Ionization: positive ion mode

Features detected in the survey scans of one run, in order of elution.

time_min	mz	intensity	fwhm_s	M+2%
3.96	816.509	1.1e4	3	-
3.96	760.583	1.1e4	17	-
3.96	612.885	7.3e3	3	-
3.96	619.625	5.8e3	3	-
3.96	780.551	4.1e3	17	-
3.97	628.150	3.7e4	3	-
3.97	627.896	2.6e4	3	-
3.97	629.135	1.7e4	2	-
3.97	628.650	1.2e4	3	-
3.97	623.891	8.3e3	3	-
3.97	832.842	6.7e3	3	-
3.97	506.128	5.5e3	2	-
3.97	818.158	5.5e3	2	-
3.97	505.926	4.3e3	2	-
3.97	507.318	3.9e3	2	-
3.97	629.392	2.1e4	3	-
3.97	831.181	1.4e4	3	-
3.97	506.913	6.1e3	2	-
3.97	507.115	5.5e3	3	-
3.97	623.641	5.3e3	2	-
3.97	506.330	3.9e3	1	-
3.98	639.153	4.4e4	2	-
3.98	638.904	3.1e4	2	-
3.98	640.393	2.3e4	3	-
3.98	640.146	1.8e4	3	-
3.98	639.659	1.5e4	2	-
3.98	845.860	1.5e4	3	-
3.98	847.512	1.1e4	3	-
3.98	634.898	1.0e4	3	-
3.98	514.932	9.3e3	2	-
3.98	797.164	8.9e3	3	-
3.98	841.445	8.4e3	5	-
3.98	640.894	8.0e3	2	-
3.98	630.634	7.8e3	3	-
3.98	634.648	7.3e3	3	-
3.98	514.730	7.3e3	2	-
3.98	516.121	6.3e3	2	-
3.98	511.527	5.0e3	3	-
3.98	723.390	4.3e3	3	-
3.98	511.725	4.0e3	2	-
3.98	515.923	9.1e3	3	-
3.98	641.636	9.1e3	2	-
3.98	515.720	7.5e3	2	-
3.98	515.133	6.9e3	2	-
3.98	639.901	5.4e3	2	-
3.98	516.919	5.0e3	2	-
3.98	512.514	4.1e3	2	-
3.99	650.162	5.2e4	2	-
3.99	649.911	3.8e4	2	-
3.99	651.399	2.8e4	2	-
3.99	651.148	2.1e4	2	-
3.99	860.535	2.0e4	2	-
3.99	650.664	1.9e4	2	-
3.99	523.736	1.7e4	2	-
3.99	524.727	1.4e4	2	-
3.99	523.536	1.2e4	2	-
3.99	524.527	1.2e4	2	-
3.99	523.936	1.1e4	3	-
3.99	645.904	1.0e4	2	-
3.99	524.927	9.6e3	2	-
3.99	651.901	9.6e3	2	-
3.99	841.287	8.5e3	2	-
3.99	520.331	8.4e3	2	-
3.99	645.654	7.6e3	2	-
3.99	521.322	5.7e3	2	-
3.99	520.532	5.6e3	2	-
3.99	525.519	5.5e3	2	-
3.99	520.131	5.3e3	2	-
3.99	525.924	5.1e3	1	-
3.99	524.137	4.9e3	2	-
3.99	521.119	4.6e3	2	-
3.99	525.128	4.4e3	2	-
3.99	662.406	3.5e4	3	-
3.99	532.543	2.7e4	3	-
3.99	533.332	1.9e4	3	-
3.99	532.743	1.8e4	3	-
3.99	533.733	1.7e4	3	-
3.99	656.909	1.4e4	3	-
3.99	862.187	9.7e3	2	-
3.99	525.721	7.2e3	2	-
3.99	529.923	6.3e3	2	-
3.99	533.933	6.3e3	3	-
3.99	861.870	4.9e3	2	-
3.99	648.394	4.2e3	1	-
4.00	660.917	4.5e4	3	-
4.00	542.335	3.4e4	2	-
4.00	875.208	2.9e4	2	-
4.00	662.156	2.8e4	3	-
4.00	661.669	2.4e4	3	-
4.00	533.534	2.1e4	3	-
4.00	532.341	1.8e4	3	-
4.00	663.654	1.4e4	3	-
4.00	876.865	1.3e4	2	-
4.00	662.909	1.2e4	3	-
4.00	534.531	1.1e4	3	-
4.00	529.134	1.0e4	3	-
4.00	797.111	9.3e3	4	-
4.00	656.659	8.9e3	3	-
4.00	534.326	8.7e3	2	-
4.00	529.337	8.6e3	2	-
4.00	528.933	8.3e3	2	-
4.00	530.127	8.0e3	3	-
4.00	532.941	7.7e3	3	-
4.00	530.328	5.0e3	2	-
4.00	657.413	4.2e3	2	-
4.00	658.148	4.0e3	2	-
4.00	878.516	3.8e3	1	-
4.00	673.416	4.3e4	2	-
4.00	541.343	3.6e4	2	-
4.00	889.885	3.1e4	2	-
4.00	672.676	3.0e4	2	-
4.00	541.549	2.7e4	2	-
4.00	541.144	2.7e4	3	-
4.00	542.135	2.6e4	3	-
4.00	891.540	1.8e4	3	-
4.00	667.917	1.6e4	2	-
4.00	673.916	1.6e4	2	-
4.00	537.941	1.4e4	3	-
4.00	541.747	1.3e4	2	-
4.00	537.741	1.2e4	2	-
4.00	542.738	1.2e4	2	-
4.00	538.139	1.1e4	2	-
4.00	663.902	9.7e3	2	-
4.00	543.536	9.7e3	3	-
4.00	667.666	9.6e3	2	-
4.00	652.652	9.4e3	3	-
4.00	538.730	7.8e3	2	-
4.00	688.646	7.8e3	3	-
4.00	724.421	7.7e3	3	-
4.00	539.131	6.9e3	2	-
4.00	893.525	5.7e3	2	-
4.00	668.421	4.7e3	2	-
4.00	659.403	3.9e3	2	-
4.01	550.152	5.3e4	3	-
4.01	551.144	4.7e4	3	-
4.01	904.561	4.2e4	2	-
4.01	684.171	3.8e4	3	-
4.01	550.352	3.8e4	3	-
4.01	550.944	3.8e4	3	-
4.01	549.951	3.7e4	3	-
4.01	541.351	3.6e4	3	-
4.01	683.681	3.5e4	3	-
4.01	673.161	3.1e4	3	-
4.01	551.342	3.1e4	3	-
4.01	552.136	2.2e4	2	-
4.01	546.746	2.0e4	2	-
4.01	678.924	2.0e4	3	-
4.01	550.552	1.9e4	3	-
4.01	684.922	1.8e4	2	-
4.01	674.661	1.6e4	2	-
4.01	551.542	1.5e4	2	-
4.01	546.544	1.4e4	3	-
4.01	674.409	1.2e4	2	-
4.01	547.538	1.0e4	2	-
4.01	547.939	9.8e3	2	-
4.01	538.930	8.2e3	2	-
4.01	688.411	7.6e3	3	-
4.01	547.148	7.6e3	2	-
4.01	680.161	5.5e3	2	-
4.01	554.535	4.8e3	2	-
4.01	675.158	4.6e3	2	-
4.01	680.416	4.6e3	2	-
4.02	695.178	4.6e4	2	-
4.02	559.358	3.1e4	2	-
4.02	560.942	2.9e4	2	-
4.02	560.349	2.6e4	2	-
4.02	695.928	2.3e4	2	-
4.02	560.742	2.1e4	3	-
4.02	906.214	2.1e4	3	-
4.02	555.750	1.9e4	3	-
4.02	555.351	1.8e4	2	-
4.02	556.541	1.7e4	3	-
4.02	255.942	1.7e4	7	-
4.02	546.947	1.6e4	2	-
4.02	678.672	1.1e4	3	-
4.02	561.345	8.6e3	2	-
4.02	556.744	8.5e3	2	-
4.02	560.547	7.5e3	2	-
4.02	690.429	7.4e3	2	-
4.02	670.410	6.0e3	2	-
4.03	559.750	5.3e4	2	-
4.03	560.147	4.6e4	2	-
4.03	568.164	4.1e4	3	-
4.03	564.358	3.5e4	3	-
4.03	555.553	2.9e4	3	-
4.03	569.154	2.8e4	3	-
4.03	706.934	2.7e4	3	-
4.03	920.890	2.7e4	3	-
4.03	564.155	2.3e4	2	-
4.03	696.668	2.2e4	3	-
4.03	689.929	2.1e4	3	-
4.03	565.347	2.0e4	3	-
4.03	565.548	1.6e4	2	-
4.03	685.665	1.5e4	3	-
4.03	689.674	1.4e4	2	-
4.03	556.338	1.1e4	2	-
4.03	569.353	1.1e4	2	-
4.03	581.148	1.1e4	2	-
4.03	555.951	1.0e4	2	-
4.03	922.538	9.6e3	2	-
4.03	590.151	9.2e3	2	-
4.03	701.438	8.5e3	2	-
4.03	344.874	4.3e3	101	-
4.03	569.751	4.1e4	3	-
4.03	921.221	3.6e4	3	-
4.03	935.566	3.3e4	3	-
4.03	572.961	3.0e4	2	-
4.03	700.936	2.6e4	3	-
4.03	577.171	2.0e4	3	-
4.03	568.359	1.7e4	3	-
4.03	700.685	1.4e4	2	-
4.03	578.156	1.3e4	3	-
4.03	573.563	1.3e4	2	-
4.03	580.951	1.2e4	2	-
4.03	570.745	9.0e3	1	-
4.03	937.884	8.5e3	1	-
4.03	563.144	8.2e3	1	-
4.03	574.553	7.5e3	1	-
4.03	554.138	7.0e3	2	-
4.03	943.582	6.1e3	2	-
4.04	576.970	5.3e4	2	-
4.04	950.241	3.9e4	2	-
4.04	578.352	3.8e4	3	-
4.04	577.959	3.8e4	2	-
4.04	578.755	3.6e4	2	-
4.04	573.363	3.4e4	2	-
4.04	718.688	2.8e4	2	-
4.04	574.151	2.8e4	2	-
4.04	711.945	2.4e4	2	-
4.04	573.953	1.8e4	2	-
4.04	589.953	1.7e4	2	-
4.04	574.353	1.6e4	2	-
4.04	587.761	1.5e4	2	-
4.04	711.690	1.5e4	2	-
4.04	557.543	1.1e4	2	-
4.04	712.444	9.0e3	2	-
4.04	579.329	8.4e3	2	-
4.04	692.419	7.5e3	2	-
4.04	955.892	6.9e3	1	-
4.04	939.204	6.5e3	2	-
4.04	964.917	4.9e4	2	-
4.04	582.166	4.3e4	2	-
4.04	573.161	4.1e4	3	-
4.04	728.948	3.6e4	2	-
4.04	581.764	3.2e4	3	-
4.04	585.972	3.0e4	2	-
4.04	722.949	3.0e4	3	-
4.04	582.758	2.3e4	2	-
4.04	586.965	2.1e4	2	-
4.04	718.433	2.1e4	3	-
4.04	598.761	1.8e4	2	-
4.04	966.571	1.7e4	2	-
4.04	598.561	1.5e4	3	-
4.04	951.897	1.2e4	2	-
4.04	970.569	1.0e4	1	-
4.04	566.349	9.9e3	2	-
4.04	583.362	9.7e3	1	-
4.04	571.952	8.8e3	2	-
4.04	566.550	7.6e3	1	-
4.05	979.595	5.1e4	2	-
4.05	587.560	4.7e4	2	-
4.05	590.570	4.0e4	3	-
4.05	729.689	3.4e4	3	-
4.05	582.957	3.1e4	3	-
4.05	591.562	2.8e4	2	-
4.05	591.174	2.5e4	2	-
4.05	733.953	2.5e4	3	-
4.05	595.771	2.3e4	2	-
4.05	607.567	2.0e4	2	-
4.05	582.367	1.9e4	3	-
4.05	722.697	1.7e4	2	-
4.05	981.909	1.3e4	2	-
4.05	607.766	1.2e4	2	-
4.05	732.441	1.2e4	2	-
4.05	721.421	1.1e4	2	-
4.05	571.751	1.1e4	2	-
4.05	714.434	1.1e4	2	-
4.05	588.136	9.8e3	2	-
4.05	968.217	9.4e3	2	-
4.05	730.921	8.8e3	1	-
4.05	972.939	8.7e3	1	-
4.05	596.363	5.2e4	3	-
4.05	590.977	4.7e4	2	-
4.05	594.776	4.1e4	3	-
4.05	739.954	4.0e4	2	-
4.05	591.764	3.6e4	2	-
4.05	740.697	3.3e4	3	-
4.05	729.440	2.4e4	3	-
4.05	596.564	2.2e4	2	-
4.05	591.963	2.2e4	2	-
4.05	981.576	1.9e4	2	-
4.05	616.369	1.8e4	2	-
4.05	983.229	1.5e4	2	-
4.05	584.161	1.4e4	2	-
4.05	575.354	1.3e4	2	-
4.05	741.199	1.2e4	2	-
4.05	983.561	1.1e4	1	-
4.05	741.927	1.1e4	1	-
4.05	580.756	1.0e4	2	-
4.05	732.171	1.0e4	1	-
4.05	985.245	8.4e3	1	-
4.06	994.268	4.8e4	2	-
4.06	599.375	4.7e4	3	-
4.06	603.580	4.6e4	3	-
4.06	750.962	4.2e4	2	-
4.06	600.567	4.0e4	3	-
4.06	751.704	3.4e4	2	-
4.06	600.366	3.2e4	2	-
4.06	744.964	3.2e4	2	-
4.06	604.574	2.8e4	2	-
4.06	625.177	2.4e4	2	-
4.06	599.977	2.3e4	2	-
4.06	745.214	2.1e4	2	-
4.06	607.367	1.7e4	3	-
4.06	733.703	1.7e4	2	-
4.06	589.563	1.5e4	2	-
4.06	506.314	1.5e4	2	-
4.06	995.922	1.4e4	2	-
4.06	757.208	1.3e4	2	-
4.06	600.972	1.3e4	2	-
4.06	743.179	1.3e4	2	-
4.06	752.936	1.2e4	1	-
4.06	596.942	1.1e4	2	-
4.06	506.979	1.1e4	2	-
4.06	503.478	1.0e4	2	-
4.06	612.388	4.9e4	2	-
4.06	608.182	4.8e4	2	-
4.06	609.374	4.1e4	3	-
4.06	609.172	3.3e4	2	-
4.06	613.377	3.1e4	2	-
4.06	608.783	2.9e4	2	-
4.06	609.576	2.8e4	2	-
4.06	600.769	2.6e4	2	-
4.06	755.966	2.6e4	3	-
4.06	756.219	2.1e4	2	-
4.06	754.436	1.7e4	1	-
4.06	589.360	1.6e4	2	-
4.06	592.968	1.5e4	2	-
4.06	997.894	1.4e4	2	-
4.06	509.995	1.2e4	2	-
4.06	752.684	9.0e3	1	-
4.06	605.743	8.8e3	2	-
4.07	762.708	4.0e4	2	-
4.07	617.590	3.9e4	2	-
4.07	622.185	3.7e4	2	-
4.07	618.381	3.6e4	2	-
4.07	614.177	3.3e4	2	-
4.07	601.570	3.0e4	2	-
4.07	762.459	2.9e4	2	-
4.07	617.976	2.8e4	2	-
4.07	513.484	2.6e4	3	-
4.07	765.443	2.0e4	2	-
4.07	514.653	1.9e4	2	-
4.07	598.366	1.9e4	2	-
4.07	765.196	1.7e4	2	-
4.07	510.815	1.7e4	2	-
4.07	510.983	1.4e4	2	-
4.07	511.647	1.4e4	2	-
4.07	515.142	1.2e4	1	-
4.07	763.943	1.2e4	2	-
4.07	775.944	1.1e4	1	-
4.07	626.560	1.1e4	2	-
4.07	616.987	4.9e4	2	-
4.07	520.992	4.7e4	3	-
4.07	618.180	4.1e4	3	-
4.07	773.711	3.9e4	3	-
4.07	766.976	3.4e4	3	-
4.07	773.468	3.0e4	2	-
4.07	521.651	2.8e4	2	-
4.07	513.653	2.8e4	3	-
4.07	520.168	2.4e4	3	-
4.07	776.200	2.4e4	2	-
4.07	624.976	2.3e4	3	-
4.07	633.784	2.2e4	2	-
4.07	606.970	2.2e4	2	-
4.07	767.232	2.1e4	2	-
4.07	610.575	2.1e4	2	-
4.07	517.330	1.9e4	2	-
4.07	607.172	1.9e4	2	-
4.07	521.325	1.8e4	2	-
4.07	522.646	1.7e4	2	-
4.07	616.173	1.7e4	2	-
4.07	517.498	1.6e4	2	-
4.07	623.358	1.6e4	2	-
4.08	783.979	5.2e4	2	-
4.08	527.507	4.7e4	2	-
4.08	631.786	4.2e4	2	-
4.08	626.982	4.0e4	3	-
4.08	525.492	4.0e4	2	-
4.08	520.825	3.7e4	2	-
4.08	784.721	3.7e4	3	-
4.08	630.990	3.6e4	2	-
4.08	627.186	3.3e4	2	-
4.08	524.667	3.1e4	2	-
4.08	619.181	2.9e4	2	-
4.08	777.983	2.6e4	2	-
4.08	787.460	2.6e4	2	-
4.08	527.337	2.6e4	2	-
4.08	518.154	2.6e4	2	-
4.08	642.786	2.5e4	2	-
